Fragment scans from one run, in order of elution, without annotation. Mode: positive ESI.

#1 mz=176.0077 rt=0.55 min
76.9929 ... 107, 80.9956 ... 97, 86.0027 ... 87, 86.9933 ... 75, 95.0083 ... 1000,
96.0041 ... 129, 100.0732 ... 50, 104.0111 ... 301, 116.0049 ... 336, 116.0667 ... 59,
117.9999 ... 78, 137.0020 ... 89, 146.0064 ... 103

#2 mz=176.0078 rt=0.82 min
86.0028 ... 237, 86.0549 ... 140, 87.9253 ... 239, 95.0090 ... 1000, 95.9975 ... 362,
96.9739 ... 212, 104.0142 ... 903, 106.0118 ... 153, 115.9797 ... 100, 116.0038 ... 570,
119.9166 ... 70, 146.0045 ... 436

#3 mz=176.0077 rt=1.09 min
77.9902 ... 178, 86.0023 ... 74, 86.9244 ... 116, 88.9826 ... 48, 95.0098 ... 1000,
95.9998 ... 176, 104.0170 ... 309, 105.9877 ... 48, 108.9945 ... 72, 116.0056 ... 219,
117.0071 ... 79, 120.9640 ... 115, 136.9585 ... 46, 137.0037 ... 84, 146.0095 ... 143,
147.0090 ... 93

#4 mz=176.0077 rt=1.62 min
76.9950 ... 28, 86.0034 ... 169, 86.9936 ... 178, 87.9930 ... 111, 95.0084 ... 1000,
95.9969 ... 131, 97.0021 ... 41, 104.0136 ... 205, 106.9983 ... 94, 107.9955 ... 60,
116.0026 ... 232, 117.0028 ... 47, 125.0063 ... 66, 134.0159 ... 75

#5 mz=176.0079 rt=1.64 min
86.0028 ... 213, 95.0094 ... 1000, 97.0059 ... 60, 104.0125 ... 251, 107.0002 ... 132,
109.9876 ... 61, 115.9911 ... 73, 116.0059 ... 273, 138.9747 ... 66, 142.1686 ... 29,
146.0062 ... 194, 153.9857 ... 47

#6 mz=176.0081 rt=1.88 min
77.0014 ... 137, 77.9892 ... 84, 81.9958 ... 74, 86.0022 ... 151, 86.9917 ... 135,
87.9952 ... 64, 95.0083 ... 1000, 95.9984 ... 134, 104.0134 ... 357, 107.9940 ... 61,
108.9755 ... 81, 116.0054 ... 279, 125.0091 ... 262, 133.0971 ... 61, 138.9751 ... 29,
146.0076 ... 176, 152.8343 ... 33, 171.0016 ... 34

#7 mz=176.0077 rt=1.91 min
76.9957 ... 91, 86.0026 ... 668, 86.9927 ... 256, 95.0094 ... 1000, 96.0041 ... 425,
97.9963 ... 101, 104.0148 ... 1000, 109.9847 ... 67, 116.0058 ... 809, 125.0089 ... 168,
137.0016 ... 77, 142.1386 ... 42, 158.0161 ... 106

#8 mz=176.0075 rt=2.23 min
85.9989 ... 698, 86.9980 ... 415, 87.1204 ... 98, 94.9189 ... 111, 94.9810 ... 166,
95.0092 ... 899, 95.9978 ... 184, 104.0146 ... 295, 109.9599 ... 197, 110.0618 ... 84,
116.0059 ... 1000, 117.9973 ... 224, 118.9466 ... 170, 120.9658 ... 116, 125.0098 ... 685,
129.0042 ... 146, 146.0104 ... 182

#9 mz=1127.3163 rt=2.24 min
181.0637 ... 12, 237.0554 ... 43, 239.0737 ... 36, 253.0492 ... 12, 255.0658 ... 93,
267.0019 ... 23, 267.0649 ... 1000, 268.0672 ... 173, 285.0752 ... 454, 286.0804 ... 55,
399.0994 ... 15, 400.1042 ... 11, 417.1114 ... 28, 429.1145 ... 16, 447.1231 ... 61

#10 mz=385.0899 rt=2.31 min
110.9737 ... 15, 119.0479 ... 15, 141.0701 ... 30, 146.0294 ... 16, 152.9449 ... 21,
156.0521 ... 16, 159.8847 ... 14, 169.0638 ... 44, 171.0463 ... 15, 179.0535 ... 34,
188.9627 ... 19, 197.0629 ... 38, 198.0733 ... 23, 207.0479 ... 22, 225.0559 ... 213,
235.0423 ... 127, 253.0505 ... 1000, 254.0512 ... 109, 275.0730 ... 19, 294.0530 ... 16,
307.1482 ... 17, 331.0630 ... 23

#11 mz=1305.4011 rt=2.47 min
85.0273 ... 13, 284.0687 ... 13, 315.0503 ... 10, 345.0968 ... 1000, 346.1004 ... 205,
347.1035 ... 30, 507.1510 ... 350, 508.1534 ... 75, 509.1563 ... 16, 653.2114 ... 323,
654.2159 ... 90, 655.2150 ... 19

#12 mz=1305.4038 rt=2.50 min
284.0687 ... 14, 345.0970 ... 1000, 346.1002 ... 172, 347.1028 ... 34, 507.1513 ... 308,
508.1532 ... 64, 509.1609 ... 12, 653.2123 ... 277, 654.2137 ... 79, 655.2183 ... 17

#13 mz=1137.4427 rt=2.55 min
85.0296 ... 14, 258.1241 ... 15, 299.0590 ... 15, 312.0737 ... 14, 345.0972 ... 1000,
346.1017 ... 182, 347.1027 ... 29, 457.2488 ... 11, 485.2462 ... 39, 507.1499 ... 307,
508.1584 ... 56, 653.2094 ... 183, 654.2162 ... 42, 655.2132 ... 17

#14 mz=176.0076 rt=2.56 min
86.0042 ... 150, 86.9954 ... 124, 87.0639 ... 37, 87.9270 ... 41, 89.1130 ... 19,
95.0088 ... 1000, 104.0145 ... 331, 105.0127 ... 53, 109.9878 ... 54, 116.0059 ... 249,
118.9923 ... 40, 124.9841 ... 54, 125.0117 ... 196, 146.0104 ... 82, 147.0097 ... 52

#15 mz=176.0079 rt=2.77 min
76.9981 ... 54, 86.0024 ... 152, 86.9929 ... 94, 87.9920 ... 42, 95.0091 ... 1000,
96.0030 ... 55, 97.9923 ... 29, 104.0137 ... 206, 104.0651 ... 15, 105.0138 ... 43,
109.9886 ... 43, 116.0065 ... 429, 116.9943 ... 36, 117.9087 ... 19, 125.0095 ... 122,
145.9938 ... 37

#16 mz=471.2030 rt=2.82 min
79.0212 ... 1000, 107.0481 ... 148, 129.0706 ... 192, 141.0696 ... 129, 142.0768 ... 290,
152.0616 ... 131, 153.0685 ... 101, 155.0846 ... 216, 157.0648 ... 96, 157.1002 ... 294,
167.0849 ... 383, 169.0668 ... 94, 171.0820 ... 95, 183.0810 ... 111, 185.0950 ... 307,
195.0802 ... 113, 211.0753 ... 107, 213.0918 ... 579, 229.0851 ... 228, 241.0860 ... 332,
259.0988 ... 435, 291.1225 ... 339

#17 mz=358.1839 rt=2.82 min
107.0473 ... 64, 111.0785 ... 72, 122.0205 ... 70, 129.0699 ... 55, 135.0433 ... 63,
137.0560 ... 91, 137.0957 ... 57, 141.0244 ... 58, 147.0436 ... 1000, 148.0529 ... 134,
149.0603 ... 94, 165.0887 ... 84, 168.0752 ... 49, 178.1044 ... 77, 179.0696 ... 689,
190.0611 ... 52, 209.0664 ... 74, 216.1432 ... 41, 239.0869 ... 228, 270.1295 ... 77,
297.0501 ... 58, 323.1476 ... 54

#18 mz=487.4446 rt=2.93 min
83.0838 ... 33, 97.1008 ... 59, 142.1180 ... 16, 142.1603 ... 11, 170.1563 ... 22,
184.1749 ... 24, 184.2060 ... 350, 185.2091 ... 45, 226.2171 ... 1000, 227.2184 ... 120,
244.2233 ... 14

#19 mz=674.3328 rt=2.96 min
87.0302 ... 113, 129.0698 ... 150, 133.0968 ... 211, 147.1204 ... 282, 161.1346 ... 249,
173.1424 ... 117, 175.1447 ... 142, 187.1435 ... 214, 191.0326 ... 1000, 200.1501 ... 141,
216.1873 ... 130, 237.1049 ... 108, 269.2267 ... 721, 279.1834 ... 158, 287.2396 ... 704,
288.2317 ... 114, 305.2505 ... 112, 335.0779 ... 322, 351.2587 ... 193, 352.2770 ... 120,
373.2410 ... 139, 549.4158 ... 111

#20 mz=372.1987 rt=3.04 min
91.0539 ... 61, 109.0296 ... 58, 119.0495 ... 266, 135.0432 ... 110, 137.0609 ... 112,
147.0182 ... 39, 147.0440 ... 1000, 148.0488 ... 120, 151.0747 ... 69, 152.0760 ... 38,
152.9663 ... 44, 165.0523 ... 147, 171.1164 ... 79, 176.0435 ... 41, 179.0718 ... 677,
211.1074 ... 76, 237.1137 ... 103, 238.0985 ... 36, 249.1101 ... 83, 312.1027 ... 41,
319.1523 ... 52, 331.2017 ... 70

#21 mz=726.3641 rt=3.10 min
137.0601 ... 93, 147.0436 ... 1000, 149.0575 ... 39, 151.0755 ... 34, 165.0541 ... 39,
179.0709 ... 925, 180.0751 ... 74, 205.0854 ... 37, 240.2313 ... 89, 249.1132 ... 344,
250.1146 ... 40, 267.0959 ... 43, 267.1253 ... 156, 279.1011 ... 43, 319.1560 ... 296,
337.1151 ... 78, 337.1645 ... 820, 338.1375 ... 62, 338.1738 ... 71, 357.4421 ... 33,
372.2026 ... 847, 373.2028 ... 128

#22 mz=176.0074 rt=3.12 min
76.9963 ... 58, 77.9853 ... 108, 79.0247 ... 147, 86.0026 ... 451, 86.9177 ... 118,
86.9918 ... 159, 95.0086 ... 1000, 97.9902 ... 95, 104.0127 ... 836, 105.0122 ... 283,
106.0061 ... 122, 116.0063 ... 763, 116.1280 ... 138, 118.9874 ... 138, 120.9615 ... 136,
125.0103 ... 166, 137.0040 ... 239, 146.0079 ... 154

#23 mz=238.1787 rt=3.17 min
77.0398 ... 102, 81.0191 ... 58, 81.0356 ... 88, 94.0474 ... 73, 95.0510 ... 145,
95.0822 ... 59, 97.0285 ... 72, 102.0858 ... 66, 109.1005 ... 89, 123.0456 ... 134,
123.0785 ... 76, 137.0991 ... 131, 138.1019 ... 84, 165.0900 ... 100, 182.1189 ... 396,
183.1175 ... 71, 210.1872 ... 81, 238.1793 ... 1000

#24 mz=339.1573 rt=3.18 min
90.0443 ... 223, 103.0534 ... 222, 105.0457 ... 242, 105.0694 ... 462, 115.0549 ... 1000,
118.0412 ... 303, 129.0703 ... 227, 133.0636 ... 857, 141.0676 ... 656, 143.0582 ... 535,
146.0750 ... 481, 147.0470 ... 289, 151.0791 ... 458, 158.0766 ... 372, 161.0614 ... 855,
165.0885 ... 310, 185.0605 ... 312, 186.0671 ... 706, 187.0696 ... 244, 201.0916 ... 389,
209.1162 ... 311, 302.0127 ... 214

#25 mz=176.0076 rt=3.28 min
86.0035 ... 370, 86.9995 ... 137, 94.9941 ... 204, 95.0088 ... 1000, 95.9974 ... 122,
100.9839 ... 118, 104.0145 ... 763, 116.0092 ... 848, 120.9607 ... 212, 125.0121 ... 551,
129.9892 ... 159

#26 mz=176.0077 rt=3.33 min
77.9878 ... 82, 86.0031 ... 452, 95.0091 ... 1000, 95.0714 ... 102, 95.9921 ... 75,
96.0091 ... 161, 102.9493 ... 39, 104.0145 ... 635, 107.0006 ... 37, 108.0119 ... 66,
116.0064 ... 315, 117.0030 ... 64, 117.9977 ... 73, 118.9949 ... 81, 125.0129 ... 189,
146.0094 ... 190

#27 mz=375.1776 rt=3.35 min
121.0634 ... 70, 123.0813 ... 211, 136.0513 ... 124, 137.0593 ... 91, 147.0443 ... 79,
147.0921 ... 80, 151.0761 ... 131, 153.0075 ... 97, 161.0979 ... 92, 168.0807 ... 279,
177.0839 ... 76, 178.0824 ... 68, 178.1026 ... 88, 181.0860 ... 273, 189.1239 ... 83,
194.0716 ... 68, 194.0998 ... 304, 195.0926 ... 172, 208.0837 ... 82, 209.1190 ... 1000,
276.1820 ... 83, 297.1805 ... 125

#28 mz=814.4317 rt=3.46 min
87.0436 ... 35, 99.0477 ... 23, 107.0848 ... 80, 108.0874 ... 29, 111.0453 ... 55,
119.0855 ... 1000, 120.0888 ... 40, 129.0584 ... 21, 133.0678 ... 36, 135.0804 ... 542,
136.0859 ... 75, 139.0580 ... 18, 179.0683 ... 24, 209.1181 ... 41, 281.1416 ... 127,
295.1170 ... 22, 365.1983 ... 26, 415.1525 ... 25, 415.2126 ... 674, 416.1759 ... 21,
416.2140 ... 158, 432.2370 ... 65

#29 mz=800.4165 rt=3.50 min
119.0872 ... 733, 135.0798 ... 903, 163.0397 ... 150, 179.0778 ... 164, 180.0772 ... 161,
201.0941 ... 196, 210.1243 ... 143, 241.0504 ... 145, 249.1251 ... 146, 269.0462 ... 155,
282.1439 ... 162, 337.1641 ... 330, 353.2689 ... 146, 370.2254 ... 146, 381.2166 ... 145,
405.1968 ... 216, 409.1547 ... 160, 415.2096 ... 1000, 416.2129 ... 388, 418.2701 ... 177,
425.1603 ... 385, 598.2206 ... 146

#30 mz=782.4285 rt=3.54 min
119.0500 ... 66, 147.0448 ... 716, 151.0746 ... 110, 179.0701 ... 812, 179.1088 ... 40,
180.0816 ... 81, 193.0925 ... 31, 194.0989 ... 31, 209.1198 ... 200, 210.1176 ... 50,
249.1107 ... 158, 263.1280 ... 74, 264.1316 ... 32, 267.1228 ... 117, 349.1671 ... 60,
351.1808 ... 1000, 352.1825 ... 218, 353.1925 ... 40, 392.1531 ... 39, 399.2118 ... 83,
400.2280 ... 92, 406.1895 ... 33

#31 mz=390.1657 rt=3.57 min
91.0544 ... 36, 102.0459 ... 17, 119.0484 ... 149, 120.0520 ... 14, 137.0146 ... 33,
137.0588 ... 31, 147.0435 ... 1000, 148.0460 ... 43, 165.0101 ... 141, 166.0134 ... 24,
171.0188 ... 15, 179.0709 ... 367, 180.0745 ... 48, 185.0358 ... 27, 197.0377 ... 81,
198.0403 ... 13, 215.0476 ... 29, 249.1140 ... 83, 250.1183 ... 16, 267.1240 ... 31,
319.1585 ... 37, 337.1720 ... 13

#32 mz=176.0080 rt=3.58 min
86.0049 ... 395, 86.9861 ... 120, 95.0093 ... 1000, 97.0037 ... 118, 116.0052 ... 143,
117.0077 ... 125, 125.0122 ... 114, 146.0055 ... 135

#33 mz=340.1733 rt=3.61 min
91.0541 ... 94, 119.0479 ... 199, 135.0412 ... 19, 137.0541 ... 28, 147.0435 ... 1000,
147.8555 ... 14, 148.0465 ... 67, 161.0620 ... 54, 179.0709 ... 132, 203.0336 ... 17,
208.1098 ... 20, 217.0841 ... 21, 219.9769 ... 23, 232.1111 ... 42, 305.1401 ... 20

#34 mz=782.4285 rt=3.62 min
82.9472 ... 65, 123.0437 ... 70, 147.0449 ... 574, 165.0470 ... 69, 168.0772 ... 137,
179.0450 ... 90, 179.0688 ... 142, 179.1093 ... 92, 182.0835 ... 76, 194.0942 ... 291,
209.1177 ... 1000, 210.1223 ... 108, 263.1277 ... 108, 267.1173 ... 70, 312.0209 ... 63,
322.1070 ... 62, 343.1076 ... 65, 351.1802 ... 470, 352.1828 ... 83, 400.2329 ... 311,
406.1916 ... 156, 418.2767 ... 92

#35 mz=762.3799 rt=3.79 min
131.0485 ... 31, 133.0680 ... 24, 161.0589 ... 161, 162.0685 ... 21, 163.0756 ... 51,
165.0905 ... 19, 166.0617 ... 16, 168.0777 ... 29, 169.0650 ... 23, 177.0906 ... 33,
178.0969 ... 72, 179.1006 ... 15, 181.0867 ... 53, 186.0682 ... 26, 194.0938 ... 98,
201.0919 ... 54, 209.1182 ... 1000, 210.1228 ... 100, 211.1282 ... 14, 339.1593 ... 107,
371.1877 ... 46, 435.2423 ... 31

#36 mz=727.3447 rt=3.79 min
121.0669 ... 32, 146.0690 ... 24, 147.0782 ... 31, 151.0766 ... 56, 152.0812 ... 21,
163.0748 ... 27, 164.0882 ... 17, 166.0595 ... 45, 168.0788 ... 112, 169.0856 ... 18,
178.0997 ... 104, 179.0704 ... 46, 179.1073 ... 34, 181.0848 ... 183, 182.0889 ... 28,
194.0940 ... 161, 209.1184 ... 1000, 210.1225 ... 98, 365.1963 ... 17, 395.1904 ... 18,
501.2310 ... 43, 709.3389 ... 52

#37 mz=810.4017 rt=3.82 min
107.0863 ... 14, 131.0511 ... 27, 159.0775 ... 15, 163.0786 ... 53, 166.0599 ... 14,
168.0801 ... 42, 169.0795 ... 22, 177.0843 ... 17, 178.0988 ... 141, 179.0683 ... 14,
181.0873 ... 91, 182.0854 ... 15, 194.0940 ... 50, 195.0945 ... 19, 203.0223 ... 15,
209.1179 ... 1000, 210.1207 ... 117, 211.1273 ... 24, 315.2610 ... 14, 371.1834 ... 51,
398.3108 ... 14, 778.3051 ... 14

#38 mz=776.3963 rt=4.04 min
137.0605 ... 21, 151.0815 ... 17, 165.0565 ... 19, 166.0630 ... 23, 168.0788 ... 79,
169.0879 ... 10, 178.1009 ... 115, 179.0737 ... 18, 181.0873 ... 114, 182.0709 ... 15,
183.0978 ... 11, 194.0957 ... 121, 209.0819 ... 15, 209.1186 ... 1000, 210.1214 ... 137,
776.3882 ... 16

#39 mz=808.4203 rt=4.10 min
131.0500 ... 30, 148.0512 ... 11, 153.0261 ... 11, 162.0651 ... 16, 163.0769 ... 29,
165.0595 ... 11, 168.0835 ... 14, 169.0840 ... 12, 177.0756 ... 13, 177.0937 ... 31,
178.1017 ... 66, 179.0691 ... 15, 179.1062 ... 17, 181.0888 ... 95, 194.0965 ... 113,
209.1195 ... 1000, 210.1237 ... 151, 247.2038 ... 14, 371.1887 ... 31

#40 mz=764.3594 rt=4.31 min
131.0508 ... 58, 153.0558 ... 15, 163.0770 ... 33, 165.0533 ... 15, 168.0780 ... 62,
177.0899 ... 23, 178.0988 ... 51, 179.1058 ... 14, 181.0865 ... 134, 194.0931 ... 110,
209.1179 ... 1000, 210.1215 ... 108, 371.1878 ... 56

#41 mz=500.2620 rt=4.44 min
91.0505 ... 50, 103.0523 ... 58, 128.0572 ... 20, 131.0479 ... 1000, 132.0488 ... 147,
151.0390 ... 32, 152.0374 ... 37, 163.0738 ... 602, 175.1101 ... 41, 180.0670 ... 26,
449.2702 ... 42

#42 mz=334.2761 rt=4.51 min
78.9993 ... 38, 79.0214 ... 313, 88.0759 ... 41, 116.1044 ... 42, 128.1035 ... 28,
130.1231 ... 22, 139.1139 ... 31, 214.2121 ... 26, 256.2621 ... 1000, 257.2619 ... 145,
297.2986 ... 38

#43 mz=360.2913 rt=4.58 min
79.0196 ... 1000, 80.0218 ... 59, 80.0567 ... 43, 83.0771 ... 83, 85.0828 ... 40,
100.0733 ... 43, 107.0841 ... 39, 111.1119 ... 39, 121.0997 ... 98, 122.1012 ... 40,
135.1185 ... 43, 139.1073 ... 60, 141.1266 ... 48, 151.1468 ... 70, 153.1265 ... 89,
184.1580 ... 38, 209.1833 ... 42, 247.2419 ... 173, 257.0475 ... 46, 265.2507 ... 84,
271.0138 ... 50, 282.2750 ... 546

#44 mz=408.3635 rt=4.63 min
89.0609 ... 260, 107.0708 ... 116, 133.0895 ... 239, 151.1061 ... 52, 195.1227 ... 1000,
225.1708 ... 78, 227.0437 ... 62, 273.2401 ... 71

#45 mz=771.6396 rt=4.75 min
81.0702 ... 862, 83.0853 ... 351, 93.0706 ... 402, 95.0857 ... 1000, 107.0847 ... 458,
109.1004 ... 492, 121.1017 ... 277, 123.1179 ... 252, 128.1056 ... 351, 131.0849 ... 605,
147.1155 ... 270, 149.1338 ... 270, 163.1499 ... 319, 173.1330 ... 705, 175.1481 ... 331,
191.1448 ... 243, 193.1573 ... 471, 199.1922 ... 268, 209.1553 ... 400, 209.1751 ... 521,
211.1684 ... 426, 228.1963 ... 936

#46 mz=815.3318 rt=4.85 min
116.0531 ... 338, 117.0528 ... 12, 140.1454 ... 74, 172.1177 ... 284, 173.1194 ... 43,
204.0913 ... 24, 205.1005 ... 10, 234.0375 ... 15, 240.9667 ... 11, 285.0314 ... 96,
287.0334 ... 21, 295.0276 ... 13, 382.0674 ... 27, 397.1081 ... 13, 439.1391 ... 1000,
440.0611 ... 20, 440.1481 ... 158, 441.1386 ... 201, 471.1108 ... 13

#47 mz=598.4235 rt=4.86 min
81.0748 ... 92, 83.0846 ... 204, 93.0699 ... 97, 107.0868 ... 360, 109.1038 ... 208,
116.0535 ... 129, 123.1203 ... 158, 128.1086 ... 71, 135.1179 ... 240, 149.1332 ... 1000,
150.1386 ... 301, 172.1146 ... 179, 179.0802 ... 72, 194.1214 ... 70, 205.1758 ... 77,
205.2004 ... 400, 206.2023 ... 106, 222.2229 ... 464, 226.0406 ... 79, 267.0613 ... 77,
323.2838 ... 338, 582.5035 ... 71

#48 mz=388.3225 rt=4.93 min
79.0009 ... 99, 79.0212 ... 1000, 81.0693 ... 99, 83.0479 ... 109, 83.0860 ... 234,
91.0500 ... 85, 97.0989 ... 281, 109.1048 ... 221, 111.1173 ... 143, 112.0867 ... 96,
114.0930 ... 92, 125.0981 ... 87, 149.1340 ... 215, 156.1408 ... 85, 179.1848 ... 82,
185.1745 ... 124, 231.8679 ... 179, 273.0281 ... 117, 275.2812 ... 218, 293.2858 ... 124,
310.3148 ... 861, 311.3237 ... 89

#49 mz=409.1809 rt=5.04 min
77.9513 ... 14, 84.0809 ... 25, 86.0975 ... 31, 89.0442 ... 25, 116.0524 ... 700,
121.0092 ... 38, 148.0234 ... 31, 172.1161 ... 695, 173.1220 ... 85, 179.0631 ... 27,
204.0881 ... 1000, 205.0955 ... 21, 206.0851 ... 30, 331.2756 ... 19, 350.2551 ... 26

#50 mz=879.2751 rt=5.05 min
116.0528 ... 303, 128.1438 ... 18, 160.1821 ... 11, 172.1164 ... 513, 173.1167 ... 14,
179.0985 ... 12, 197.0961 ... 11, 284.0187 ... 16, 286.0345 ... 56, 288.0318 ... 11,
386.8141 ... 10, 397.3390 ... 20, 438.1253 ... 16, 470.6936 ... 12, 470.9462 ... 10,
471.0063 ... 22, 471.1078 ... 1000, 472.1081 ... 197, 473.1011 ... 222

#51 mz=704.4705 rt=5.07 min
121.0608 ... 11, 146.0714 ... 12, 147.0794 ... 12, 151.0755 ... 14, 153.0482 ... 13,
162.0626 ... 16, 163.0730 ... 18, 164.0912 ... 29, 165.0540 ... 12, 168.0739 ... 61,
177.0899 ... 38, 178.0958 ... 130, 179.0659 ... 22, 179.1039 ... 13, 181.0830 ... 112,
182.0849 ... 24, 194.0893 ... 105, 195.0921 ... 24, 209.1150 ... 1000, 210.1192 ... 95,
387.1754 ... 15, 563.4897 ... 12

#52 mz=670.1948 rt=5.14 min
116.0523 ... 139, 128.1426 ... 77, 129.1492 ... 16, 140.1409 ... 13, 141.1458 ... 11,
172.1131 ... 85, 173.1184 ... 15, 205.0059 ... 106, 207.0004 ... 23, 219.0220 ... 62,
229.0409 ... 15, 232.0304 ... 26, 236.9945 ... 25, 247.0527 ... 22, 263.0242 ... 11,
281.0377 ... 39, 432.1215 ... 16, 466.0475 ... 27, 466.1083 ... 1000, 467.1116 ... 149,
468.1058 ... 236, 670.1997 ... 12

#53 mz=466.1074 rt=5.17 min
116.0532 ... 153, 128.1470 ... 29, 172.1148 ... 111, 192.0275 ... 30, 194.0210 ... 34,
201.0117 ... 34, 205.0037 ... 166, 206.0054 ... 35, 217.0051 ... 38, 219.0233 ... 135,
226.0076 ... 36, 232.0344 ... 28, 234.0320 ... 33, 236.9985 ... 142, 247.0592 ... 57,
251.0085 ... 48, 281.0383 ... 47, 294.0486 ... 33, 313.1231 ... 29, 318.1026 ... 29,
403.1700 ... 51, 466.1101 ... 1000

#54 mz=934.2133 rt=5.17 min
116.0533 ... 272, 128.1438 ... 141, 172.1167 ... 257, 178.9734 ... 44, 187.9649 ... 43,
205.0051 ... 197, 207.0043 ... 95, 219.0216 ... 113, 221.0157 ... 83, 229.0414 ... 50,
232.9637 ... 47, 236.9951 ... 69, 263.0290 ... 68, 281.0449 ... 129, 356.1745 ... 64,
466.1105 ... 1000, 467.1161 ... 413, 468.0472 ... 57, 468.1054 ... 953, 469.1070 ... 231,
470.0966 ... 67, 837.6027 ... 54

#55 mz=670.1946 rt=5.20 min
116.0532 ... 135, 128.1438 ... 75, 140.1441 ... 11, 172.1169 ... 123, 204.0010 ... 13,
205.0079 ... 116, 206.0089 ... 18, 219.0236 ... 58, 220.0287 ... 13, 221.0157 ... 13,
229.0418 ... 12, 232.0314 ... 22, 236.9973 ... 34, 247.0525 ... 18, 251.0119 ... 31,
281.0459 ... 34, 313.1276 ... 12, 432.1367 ... 12, 466.1132 ... 1000, 467.1172 ... 164,
468.1110 ... 190, 670.2020 ... 20

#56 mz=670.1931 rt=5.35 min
106.0634 ... 15, 116.0514 ... 104, 128.1429 ... 64, 172.1164 ... 146, 205.0088 ... 100,
207.0034 ... 37, 219.0237 ... 29, 220.0292 ... 17, 228.0402 ... 15, 229.0453 ... 18,
232.0301 ... 25, 237.0004 ... 45, 247.0537 ... 34, 251.0236 ... 28, 261.0276 ... 18,
266.0693 ... 19, 281.0372 ... 29, 283.0377 ... 21, 466.1127 ... 1000, 467.0496 ... 21,
467.1161 ... 153, 468.1086 ... 281

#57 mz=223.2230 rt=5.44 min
79.0356 ... 113, 82.0706 ... 183, 91.0538 ... 208, 92.0575 ... 385, 93.0666 ... 135,
95.0858 ... 103, 105.0718 ... 188, 107.0863 ... 491, 109.1004 ... 153, 114.9425 ... 114,
121.1048 ... 198, 136.1175 ... 304, 147.9304 ... 126, 149.1341 ... 438, 150.1357 ... 1000,
153.9656 ... 80, 206.0402 ... 135, 206.2074 ... 376, 213.9587 ... 118

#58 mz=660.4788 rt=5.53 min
91.0551 ... 33, 97.0993 ... 43, 117.0707 ... 74, 119.0863 ... 38, 120.0901 ... 32,
128.0646 ... 34, 131.0843 ... 40, 141.0711 ... 35, 143.0866 ... 67, 144.0658 ... 49,
145.1077 ... 71, 280.2996 ... 95, 282.3169 ... 1000, 283.3242 ... 244, 298.3118 ... 717,
299.3143 ... 64, 322.3177 ... 60, 368.3148 ... 36, 514.4308 ... 76, 515.4274 ... 84,
558.4218 ... 73, 576.4319 ... 68

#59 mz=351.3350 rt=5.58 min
98.0965 ... 41, 131.0502 ... 87, 137.9297 ... 48, 268.2824 ... 52, 296.3325 ... 117,
351.3396 ... 1000

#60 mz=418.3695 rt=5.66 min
79.0210 ... 284, 80.0739 ... 11, 83.0842 ... 26, 99.0129 ... 25, 102.0903 ... 41,
105.0692 ... 10, 114.0844 ... 12, 116.1129 ... 20, 126.0685 ... 15, 215.2214 ... 11,
271.9134 ... 17, 279.2978 ... 18, 283.2763 ... 10, 294.6785 ... 12, 315.1711 ... 11,
338.1182 ... 11, 340.2900 ... 10, 340.3601 ... 1000, 341.2856 ... 21, 341.3658 ... 122,
383.2330 ... 10

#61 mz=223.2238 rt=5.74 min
74.9375 ... 92, 79.0543 ... 82, 82.0736 ... 73, 93.0717 ... 382, 94.0736 ... 85,
103.0530 ... 67, 105.0451 ... 104, 105.0725 ... 225, 107.0863 ... 310, 109.1053 ... 66,
117.0706 ... 66, 118.8834 ... 88, 119.0611 ... 65, 122.1037 ... 213, 123.1187 ... 73,
136.1170 ... 104, 136.9172 ... 63, 149.1319 ... 166, 150.1356 ... 1000, 151.1375 ... 162,
166.9282 ... 107, 206.1991 ... 215

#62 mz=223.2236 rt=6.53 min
79.0507 ... 122, 80.0556 ... 78, 91.0560 ... 170, 92.0569 ... 81, 93.0701 ... 173,
96.0903 ... 115, 105.0470 ... 238, 106.0753 ... 266, 107.0882 ... 104, 109.1015 ... 76,
110.1043 ... 203, 119.0575 ... 68, 121.1019 ... 104, 122.1048 ... 230, 123.1185 ... 80,
136.1200 ... 119, 147.1117 ... 80, 149.1324 ... 441, 150.1349 ... 1000, 153.9634 ... 134,
206.1979 ... 494, 208.8579 ... 82

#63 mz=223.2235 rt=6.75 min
77.0374 ... 94, 79.0550 ... 99, 92.0287 ... 118, 92.0589 ... 325, 93.0723 ... 292,
96.0805 ... 79, 105.0609 ... 141, 107.0841 ... 877, 108.0871 ... 247, 110.1051 ... 110,
119.0626 ... 172, 121.1012 ... 248, 122.1068 ... 238, 135.1144 ... 112, 149.1346 ... 335,
150.1397 ... 1000, 157.9588 ... 96, 206.2027 ... 114, 207.2063 ... 80, 223.2249 ... 160

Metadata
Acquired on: Maxis II HD Bruker q-TOF
Sample: material: [4-(1-acetyloxyprop-2-enyl)-2-methoxyphenyl] 2-methylpropanoate; run type: standard
Project: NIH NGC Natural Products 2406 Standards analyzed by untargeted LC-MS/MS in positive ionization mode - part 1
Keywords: Natural Products, NIH, Standards, Spectral libraries, Pure compounds
